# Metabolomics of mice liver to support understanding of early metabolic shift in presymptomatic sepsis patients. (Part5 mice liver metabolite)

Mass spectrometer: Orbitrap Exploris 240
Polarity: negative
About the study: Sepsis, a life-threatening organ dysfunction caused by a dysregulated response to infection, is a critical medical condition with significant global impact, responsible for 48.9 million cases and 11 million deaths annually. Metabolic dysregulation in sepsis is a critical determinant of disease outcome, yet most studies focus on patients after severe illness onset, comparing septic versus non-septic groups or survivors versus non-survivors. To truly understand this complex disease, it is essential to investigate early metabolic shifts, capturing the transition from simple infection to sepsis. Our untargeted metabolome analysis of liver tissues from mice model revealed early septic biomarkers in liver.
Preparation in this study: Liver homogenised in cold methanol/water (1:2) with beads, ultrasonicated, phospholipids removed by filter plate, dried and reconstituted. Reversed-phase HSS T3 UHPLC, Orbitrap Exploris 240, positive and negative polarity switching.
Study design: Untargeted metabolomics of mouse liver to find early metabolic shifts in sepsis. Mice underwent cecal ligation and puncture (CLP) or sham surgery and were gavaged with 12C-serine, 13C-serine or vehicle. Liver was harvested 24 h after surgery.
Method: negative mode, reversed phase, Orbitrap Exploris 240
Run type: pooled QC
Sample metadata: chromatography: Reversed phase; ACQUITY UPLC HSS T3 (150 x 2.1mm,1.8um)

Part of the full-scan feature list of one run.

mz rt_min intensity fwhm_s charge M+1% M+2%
449.255 6.98 1.1e5 4 - - -
548.287 6.98 1.1e5 3 - - -
435.225 6.98 9.9e4 3 - - -
459.283 6.98 9.8e4 3 - - -
245.096 6.98 9.2e4 3 - - -
391.199 6.98 8.6e4 3 - - -
558.315 6.98 8.1e4 3 - - -
471.203 6.98 7.5e4 3 - - -
476.273 6.98 7.2e4 3 - - -
494.155 6.98 6.5e4 5 - - -
380.196 6.98 4.6e4 2 - - -
413.277 6.99 1.2e5 4 1 21 -
462.186 6.99 9.6e4 3 - - -
236.093 6.99 9.6e4 3 - - -
213.113 6.99 8.2e4 3 - - -
540.304 6.99 6.9e4 3 - - -
456.233 7.00 2.9e5 3 1 23 -
172.098 7.00 2.0e5 3 - - -
127.076 7.00 1.4e5 3 - - -
318.192 7.00 1.2e5 3 - - -
334.177 7.00 1.1e5 3 - - -
199.043 7.00 1.0e5 3 - - -
378.217 7.00 9.9e4 3 - - -
405.236 7.00 8.3e4 3 - - -
103.040 7.00 7.1e4 4 - - -
196.025 7.00 6.4e4 3 - - -
726.405 7.00 5.2e4 3 - - -
380.213 7.00 4.5e4 5 - - -
358.198 7.01 2.4e5 3 - - -
244.985 7.01 2.4e5 4 - - -
415.235 7.01 1.3e5 3 - - -
350.151 7.01 9.4e4 3 - - -
111.082 7.01 4.9e4 3 - - -
536.286 7.01 4.4e4 3 - - -
429.272 7.01 4.4e4 2 - - -
500.310 7.01 4.2e4 3 - - -
163.040 7.01 4.0e4 3 - - -
180.989 7.03 1.3e5 4 - - -
468.283 7.03 1.1e5 3 - - -
137.024 7.03 6.8e4 3 - - -
559.292 7.03 6.5e4 3 - - -
614.303 7.03 6.1e4 3 - - -
229.108 7.04 5.3e4 4 - - -
798.419 7.05 1.3e5 3 - - -
241.054 7.05 4.9e4 4 - - -
152.978 7.05 4.8e4 20 - - -
800.423 7.05 4.5e4 3 - - -
225.008 7.05 4.0e4 5 - - -
557.330 7.06 1.7e5 3 1 34 -
624.323 7.06 1.7e5 3 - - -
376.224 7.06 8.5e4 7 1 25 -
556.336 7.06 7.7e4 3 - - -
157.087 7.06 6.0e4 5 - - -
569.313 7.06 5.8e4 3 - - -
334.036 7.06 5.5e4 4 - - -
101.981 7.06 5.2e4 63 - - -
440.219 7.06 4.0e4 3 - - -
563.234 7.07 1.7e5 3 1 28 -
449.241 7.07 1.1e5 3 - - -
485.217 7.07 1.1e5 3 - - -
573.326 7.07 8.8e4 3 - - -
512.237 7.07 8.3e4 3 - - -
487.306 7.07 7.3e4 3 - - -
514.325 7.07 6.9e4 3 - - -
495.247 7.07 4.4e4 3 - - -
410.189 7.08 2.2e5 4 1 20 28
437.208 7.08 1.6e5 4 1 20 -
364.188 7.08 1.6e5 3 - - -
561.255 7.08 1.5e5 5 1 29 -
490.268 7.08 9.4e4 3 1 34 -
483.238 7.08 9.1e4 4 1 31 -
392.183 7.08 8.0e4 3 - - -
182.989 7.08 7.6e4 9 - - -
285.080 7.08 6.5e4 3 - - -
398.172 7.08 5.9e4 3 - - -
510.257 7.08 5.9e4 4 - - -
463.220 7.08 5.8e4 3 - - -
749.432 7.08 5.8e4 2 - - -
271.929 7.08 5.6e4 70 - - -
405.215 7.08 5.4e4 3 - - -
84.991 7.08 4.2e4 65 - - -
217.108 7.08 4.1e4 3 - - -
565.322 7.08 4.1e4 3 - - -
672.231 7.09 2.7e5 3 - - -
655.241 7.09 2.4e5 3 - - -
668.219 7.09 1.1e5 3 - - -
255.087 7.09 1.1e5 3 - - -
825.419 7.09 8.5e4 3 2 127 -
493.267 7.09 7.3e4 4 - - -
348.193 7.09 6.0e4 3 - - -
447.262 7.09 4.6e4 5 - - -
230.986 7.10 1.2e5 3 - - -
144.045 7.10 5.2e4 3 - - -
853.421 7.10 5.1e4 3 - - -
294.982 7.10 4.7e4 3 - - -
227.093 7.11 2.6e5 3 1 11 -
471.266 7.11 2.5e5 3 1 28 -
585.258 7.11 9.4e4 3 - - -
507.243 7.11 5.3e4 3 - - -
102.934 7.11 4.5e4 14 - - -
754.402 7.11 4.2e4 4 - - -
488.252 7.12 9.7e4 6 1 30 -
408.195 7.12 7.0e4 4 - - -
962.007 7.12 6.9e4 3 2 109 -
751.397 7.12 5.3e4 3 - - -
541.285 7.14 8.9e4 4 - - -
303.138 7.14 6.7e4 3 - - -
200.129 7.14 4.8e4 3 - - -
192.993 7.15 1.4e5 91 - - -
443.288 7.15 1.2e5 3 - - -
234.924 7.15 6.0e4 21 - - -
213.015 7.15 4.4e4 5 - - -
557.282 7.15 4.1e4 3 - - -
486.207 7.16 1.1e5 3 - - -
372.214 7.17 3.0e5 3 1 17 -
498.330 7.17 1.0e5 3 - - -
626.338 7.17 5.4e4 3 - - -
548.323 7.17 5.0e4 2 - - -
343.140 7.17 4.0e4 3 - - -
376.224 7.18 2.7e5 3 - - -
552.214 7.18 2.4e5 3 1 32 -
666.207 7.18 2.2e5 3 1 30 -
588.191 7.18 2.2e5 3 1 23 37
485.223 7.18 1.9e5 3 1 11 -
415.238 7.18 1.4e5 3 1 21 36
615.210 7.18 1.4e5 3 - - -
407.207 7.18 9.2e4 3 - - -
371.230 7.18 9.2e4 3 - - -
598.220 7.18 9.1e4 3 - - -
434.226 7.18 7.8e4 3 - - -
195.103 7.18 7.7e4 3 - - -
611.197 7.18 6.9e4 3 - - -
424.243 7.18 6.3e4 3 - - -
455.173 7.18 5.6e4 3 - - -
492.231 7.18 5.3e4 3 - - -
83.014 7.18 4.6e4 3 - - -
398.191 7.19 6.6e4 3 - - -
151.113 7.19 5.9e4 3 - - -
347.194 7.19 4.4e4 3 - - -
375.166 7.22 3.8e4 4 - - -
406.198 7.23 2.1e5 3 - - -
167.108 7.23 8.1e4 4 - - -
520.192 7.23 5.5e4 3 - - -
230.986 7.23 4.3e4 5 - - -
211.098 7.25 3.0e5 4 1 10 -
185.082 7.25 1.4e5 4 - - -
183.005 7.25 1.2e5 3 - - -
360.239 7.25 4.3e4 3 - - -
294.982 7.25 3.8e4 4 - - -
249.032 7.26 1.1e5 3 - - -
557.331 7.26 3.8e4 3 - - -
299.935 7.27 3.0e5 3 - - -
390.240 7.27 2.0e5 5 1 31 -
301.932 7.27 1.0e5 3 - - -
611.414 7.27 9.3e4 3 - - -
356.219 7.27 6.0e4 3 - - -
504.233 7.27 5.9e4 5 - - -
307.968 7.27 5.2e4 3 - - -
243.124 7.27 4.9e4 6 - - -
322.941 7.27 4.6e4 3 - - -
281.010 7.27 3.9e4 3 - - -
299.096 7.28 7.2e4 3 - - -
247.963 7.28 4.6e4 4 - - -
134.895 7.28 4.3e4 3 - - -
329.927 7.29 1.8e5 3 - - -
224.027 7.29 1.8e5 3 - - -
125.097 7.29 1.7e5 3 - - -
482.056 7.29 1.4e5 3 - - -
225.025 7.29 1.3e5 3 - - -
332.020 7.29 1.1e5 3 - - -
331.924 7.29 8.1e4 3 - - -
209.080 7.29 7.7e4 3 - - -
287.023 7.29 7.1e4 3 - - -
287.044 7.29 6.6e4 3 - - -
328.026 7.29 6.4e4 3 - - -
242.038 7.29 6.3e4 3 - - -
225.008 7.29 6.3e4 3 - - -
243.036 7.29 5.7e4 2 - - -
276.994 7.29 5.3e4 3 - - -
429.251 7.29 5.0e4 7 - - -
102.934 7.29 4.5e4 6 - - -
155.071 7.30 6.0e4 3 - - -
510.330 7.30 4.0e4 3 - - -
543.244 7.31 5.3e4 3 - - -
348.051 7.32 1.0e5 3 - - -
338.023 7.32 5.4e4 3 - - -
255.070 7.32 5.2e4 3 - - -
424.224 7.32 4.9e4 3 - - -
271.166 7.33 7.9e4 3 - - -
275.150 7.33 4.1e4 3 - - -
734.410 7.35 9.8e4 3 - - -
145.087 7.35 8.0e4 3 - - -
717.394 7.35 6.2e4 3 - - -
303.145 7.36 7.8e4 3 - - -
231.124 7.37 3.0e5 3 - - -
214.145 7.37 2.6e5 3 - - -
236.096 7.39 3.0e5 3 - - -
524.165 7.39 1.1e5 3 - - -
371.255 7.39 1.0e5 3 - - -
255.062 7.39 9.7e4 3 - - -
357.196 7.39 7.6e4 3 - - -
199.098 7.39 5.1e4 4 - - -
385.961 7.40 1.9e5 3 - - -
224.027 7.40 1.8e5 3 - - -
225.025 7.40 1.3e5 3 - - -
241.073 7.40 9.4e4 3 - - -
225.008 7.40 4.4e4 5 - - -
242.038 7.40 3.9e4 4 - - -
625.430 7.41 2.5e5 3 - - -
671.436 7.41 1.8e5 3 1 33 -
185.082 7.41 1.4e5 3 - - -
739.423 7.41 8.1e4 3 - - -
434.233 7.41 7.7e4 3 - - -
688.427 7.41 6.0e4 3 - - -
388.228 7.41 5.9e4 3 - - -
102.933 7.41 5.1e4 6 - - -
521.258 7.42 2.7e5 3 1 25 35
548.277 7.42 2.1e5 3 - - -
210.077 7.43 6.0e4 3 - - -
213.113 7.43 4.3e4 3 - - -
243.171 7.45 6.1e4 3 - - -
251.129 7.45 5.4e4 3 - - -
299.027 7.46 2.0e5 5 1 23 -
239.990 7.46 4.7e4 3 - - -
416.277 7.47 1.7e5 3 - - -
370.271 7.47 9.5e4 3 - - -
403.198 7.47 4.5e4 4 - - -
102.934 7.47 4.2e4 5 - - -
386.230 7.48 4.4e4 3 - - -
165.979 7.49 2.1e5 3 - - -
159.103 7.49 6.6e4 4 - - -
89.024 7.51 2.9e5 10 - - -
168.103 7.51 6.9e4 2 - - -
512.269 7.52 5.9e4 3 - - -
185.118 7.53 1.0e5 3 - - -
269.085 7.53 7.0e4 3 - - -
294.065 7.55 6.2e4 3 - - -
188.951 7.56 6.0e4 3 - - -
144.962 7.56 5.2e4 3 - - -
190.948 7.56 4.9e4 3 - - -
462.878 7.58 9.9e4 71 - - -
417.213 7.58 8.2e4 4 - - -
102.933 7.58 4.8e4 6 - - -
250.976 7.59 2.6e5 3 - - -
134.987 7.59 1.6e5 3 - - -
345.155 7.59 1.3e5 3 - - -
152.035 7.59 7.8e4 3 - - -
287.150 7.59 7.7e4 3 - - -
209.085 7.60 4.5e4 3 - - -
159.103 7.61 5.1e4 3 - - -
225.113 7.62 6.6e4 3 - - -
251.096 7.64 4.1e4 3 - - -
221.082 7.65 8.5e4 3 - - -
239.129 7.66 3.9e4 8 - - -
325.166 7.67 4.4e4 3 - - -
431.229 7.68 2.4e5 3 1 23 -
413.191 7.68 7.2e4 3 - - -
241.145 7.68 3.9e4 7 - - -
329.085 7.70 1.3e5 3 - - -
415.234 7.70 4.8e4 3 - - -
133.907 7.71 5.8e4 9 - - -
442.167 7.71 4.9e4 21 - - -
283.101 7.71 4.5e4 3 - - -
199.134 7.72 1.8e5 3 - - -
387.099 7.72 1.6e5 3 - - -
173.118 7.72 9.3e4 5 - - -
342.101 7.72 6.1e4 3 - - -
298.047 7.73 1.8e5 3 - - -
281.027 7.73 1.8e5 3 - - -
249.113 7.73 1.3e5 4 - - -
405.943 7.73 1.2e5 3 - - -
299.044 7.73 1.1e5 3 - - -
315.058 7.73 1.0e5 4 - - -
429.051 7.73 1.0e5 2 - - -
426.953 7.73 8.4e4 3 - - -
223.028 7.73 8.3e4 3 - - -
101.981 7.73 4.9e4 17 - - -
329.233 7.73 4.2e4 5 - - -
227.129 7.75 7.9e4 3 - - -
102.934 7.75 7.0e4 11 - - -
411.979 7.75 6.2e4 4 - - -
440.041 7.75 5.0e4 3 - - -
301.166 7.75 4.2e4 5 - - -
416.208 7.76 9.8e4 3 - - -
348.220 7.76 7.5e4 3 - - -
368.977 7.76 3.9e4 3 - - -
316.948 7.78 1.1e5 79 - - -
98.939 7.78 8.7e4 3 - - -
385.163 7.78 4.7e4 25 - - -
83.931 7.78 4.3e4 3 - - -
327.164 7.78 3.9e4 5 - - -
459.981 7.79 2.5e5 2 - - -
253.145 7.79 9.6e4 3 - - -
342.854 7.79 4.5e4 66 - - -
616.768 7.80 4.2e4 3 - - -
556.720 7.80 3.9e4 55 - - -
355.029 7.82 1.6e5 3 - - -
370.003 7.82 1.5e5 3 - - -
427.989 7.82 1.3e5 3 - - -
433.964 7.82 5.8e4 3 - - -
339.164 7.82 4.2e4 3 - - -
451.970 7.83 2.8e5 3 1 20 -
363.925 7.83 1.7e5 3 - - -
371.958 7.83 1.6e5 3 - - -
447.980 7.83 1.4e5 3 - - -
365.922 7.83 1.1e5 3 - - -
400.972 7.83 1.1e5 3 - - -
484.915 7.83 1.1e5 3 - - -
377.947 7.83 1.1e5 3 - - -
384.861 7.83 8.4e4 73 - - -
239.060 7.83 7.7e4 3 - - -
386.931 7.83 7.6e4 3 - - -
657.750 7.83 4.8e4 12 - - -
223.902 7.84 9.9e4 8 - - -
530.867 7.84 6.6e4 78 - - -
171.947 7.84 5.4e4 25 - - -
358.841 7.84 5.0e4 24 - - -
174.926 7.84 4.8e4 30 - - -
229.145 7.86 1.3e5 5 - - -
250.884 7.86 4.4e4 59 - - -
152.978 7.87 4.4e4 60 - - -
269.877 7.89 4.2e4 10 - - -
318.872 7.89 4.2e4 26 - - -
315.182 7.90 1.1e5 3 - - -
147.939 7.90 4.0e4 64 - - -
488.238 7.91 2.7e5 3 - - -
459.980 7.91 9.2e4 3 - - -
420.251 7.91 7.7e4 3 - - -
102.933 7.91 6.9e4 7 - - -
617.768 7.91 4.3e4 24 - - -
462.805 7.92 8.7e4 69 - - -
328.904 7.93 8.4e4 80 - - -
452.923 7.93 4.8e4 76 - - -
316.875 7.94 8.6e4 78 - - -
439.889 7.94 6.4e4 47 - - -
223.902 7.95 1.1e5 16 - - -
104.929 7.95 4.7e4 49 - - -
231.871 7.95 4.1e4 66 - - -
438.099 7.96 2.2e5 3 - - -
338.874 7.96 2.2e5 3 - - -
420.841 7.96 1.9e5 8 - - -
498.785 7.96 1.1e5 3 - - -
418.041 7.96 1.1e5 3 - - -
219.951 7.96 1.1e5 23 - - -
407.169 7.96 1.1e5 3 - - -
222.950 7.96 8.5e4 26 - - -
207.931 7.96 6.5e4 7 - - -
207.967 7.96 5.4e4 28 - - -
406.862 7.96 4.2e4 17 - - -
678.797 7.96 3.8e4 22 - - -
428.070 7.98 2.4e5 3 - - -
239.067 7.98 1.1e5 5 - - -
542.822 7.98 8.9e4 78 - - -
430.066 7.98 7.5e4 3 - - -
102.933 7.98 7.1e4 3 - - -
362.941 7.98 5.8e4 69 - - -
474.997 7.98 5.3e4 10 - - -
530.792 7.98 4.5e4 69 - - -
426.829 7.98 4.3e4 70 - - -
571.321 7.99 4.0e4 3 - - -
496.790 7.99 3.8e4 32 - - -
435.206 8.00 9.5e4 3 - - -
398.887 8.00 4.2e4 51 - - -
380.922 8.01 4.0e4 18 - - -
195.139 8.02 1.1e5 3 - - -
592.837 8.02 9.2e4 54 - - -
331.249 8.03 2.3e5 3 - - -
473.996 8.03 1.6e5 7 - - -
463.968 8.03 7.0e4 7 1 35 -
624.755 8.03 5.6e4 22 - - -
669.749 8.04 4.2e4 36 - - -
429.988 8.05 2.6e5 3 - - -
419.959 8.05 1.6e5 3 - - -
373.953 8.05 1.0e5 3 - - -
396.891 8.05 8.9e4 77 - - -
194.082 8.05 7.6e4 3 - - -
406.847 8.05 6.3e4 66 - - -
276.874 8.05 3.9e4 27 - - -
243.160 8.06 1.6e5 3 - - -
102.934 8.06 8.3e4 5 - - -
541.824 8.06 4.8e4 31 - - -
474.781 8.07 4.2e4 62 - - -
435.206 8.08 7.9e4 4 - - -
212.882 8.08 5.2e4 45 - - -
199.887 8.08 4.4e4 18 - - -
492.195 8.08 4.2e4 8 - - -
601.323 8.10 1.1e5 3 - - -
121.905 8.10 6.0e4 6 - - -
241.914 8.10 6.0e4 6 - - -
487.994 8.10 5.4e4 7 - - -
402.867 8.10 4.0e4 56 - - -
380.015 8.11 2.6e5 3 - - -
334.010 8.11 1.4e5 3 - - -
382.012 8.11 1.0e5 3 - - -
676.797 8.11 8.3e4 65 - - -
598.854 8.11 5.8e4 69 - - -
260.917 8.11 4.5e4 5 - - -
312.172 8.11 4.0e4 40 - - -
394.818 8.11 3.8e4 31 - - -
227.165 8.12 1.2e5 3 - - -
